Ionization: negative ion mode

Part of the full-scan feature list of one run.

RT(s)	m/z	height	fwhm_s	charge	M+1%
330	450.688	5.1e0	11	-	-
331	222.826	1.2e1	4	-	-
331	146.943	8.6e0	10	-	-
331	410.767	4.1e0	9	-	-
332	429.811	1.0e1	6	-	-
332	103.926	7.4e0	9	-	-
333	189.886	1.2e1	9	-	-
334	145.902	1.4e1	5	-	-
334	342.870	9.1e0	11	-	-
335	661.612	3.0e0	9	-	-
337	260.823	7.1e0	12	-	-
337	177.875	5.1e0	6	-	-
338	262.820	1.0e1	7	-	-
338	190.934	7.1e0	8	-	-
339	117.931	7.1e0	21	-	-
339	454.209	5.1e0	9	-	-
341	136.893	5.7e0	9	-	-
342	150.918	3.0e0	14	-	-
343	775.328	9.1e0	3	-	-
344	457.787	1.2e1	16	-	-
344	238.873	7.5e0	12	-	-
344	777.307	4.1e0	5	-	-
345	526.710	5.1e0	12	-	-
346	102.949	1.3e1	8	-	-
346	240.872	9.1e0	7	-	-
347	344.867	1.3e1	16	-	-
347	100.934	7.1e0	14	-	-
348	183.014	5.1e0	8	-	-
349	190.940	5.1e0	11	-	-
349	297.800	5.1e0	6	-	-
349	427.798	5.1e0	7	-	-
350	317.761	6.1e0	9	-	-
352	146.939	1.4e1	7	-	-
352	262.821	1.1e1	13	-	-
352	112.988	6.1e0	12	-	-
353	239.902	7.1e0	8	-	-
356	345.869	6.1e0	13	-	-
357	270.866	1.1e1	18	-	-
358	216.831	1.3e1	8	-	-
358	689.185	7.5e0	7	-	-
358	129.934	6.1e0	11	-	-
358	186.928	4.1e0	8	-	-
358	632.548	3.0e0	9	-	-
359	402.821	3.7e0	4	-	-
360	180.867	6.1e0	7	-	-
360	635.583	4.1e0	8	-	-
361	190.889	1.2e1	7	-	-
361	421.793	5.1e0	11	-	-
363	247.942	1.3e1	17	-	-
363	304.877	9.1e0	8	-	-
364	307.790	1.3e1	12	-	-
364	296.791	7.1e0	11	-	-
365	187.942	6.1e0	14	-	-
365	117.928	5.1e0	8	-	-
366	303.785	1.4e1	9	-	-
366	184.890	9.1e0	7	-	-
366	449.709	6.1e0	6	-	-
367	188.890	1.1e1	8	-	-
367	240.872	9.1e0	5	-	-
367	100.936	8.4e0	9	-	-
368	142.896	1.4e1	6	-	-
368	298.794	9.1e0	11	-	-
368	104.934	5.1e0	7	-	-
368	235.926	4.1e0	9	-	-
369	188.885	1.3e1	14	-	-
369	154.948	5.1e0	10	-	-
370	644.625	5.1e0	8	-	-
371	192.892	6.2e0	16	-	-
373	146.943	1.3e1	15	-	-
374	206.879	4.1e0	9	-	-
374	296.874	3.0e0	9	-	-
375	238.865	8.8e0	6	-	-
375	679.238	3.0e0	9	-	-
376	270.869	1.2e1	8	-	-
376	259.830	1.2e1	9	-	-
377	112.987	7.1e0	7	-	-
377	103.923	5.1e0	16	-	-
379	100.935	9.1e0	14	-	-
379	178.848	5.1e0	5	-	-
380	220.829	1.1e1	8	-	-
380	422.792	7.1e0	8	-	-
381	677.281	1.3e1	7	-	-
382	180.841	4.1e0	11	-	-
382	154.946	3.1e0	7	-	-
383	270.873	1.1e1	10	-	-
383	189.895	1.0e1	9	-	-
383	503.727	1.0e1	18	-	-
383	521.682	7.1e0	12	-	-
383	186.936	4.1e0	5	-	-
384	117.928	7.1e0	6	-	-
385	222.827	1.0e1	15	-	-
385	104.929	4.1e0	10	-	-
387	187.892	1.4e1	26	-	-
387	340.861	1.1e1	13	-	-
387	475.806	5.5e0	8	-	-
388	429.807	1.2e1	17	-	-
388	240.874	1.1e1	12	-	-
388	316.878	9.1e0	8	-	-
389	214.829	9.1e0	13	-	-
389	217.834	8.1e0	10	-	-
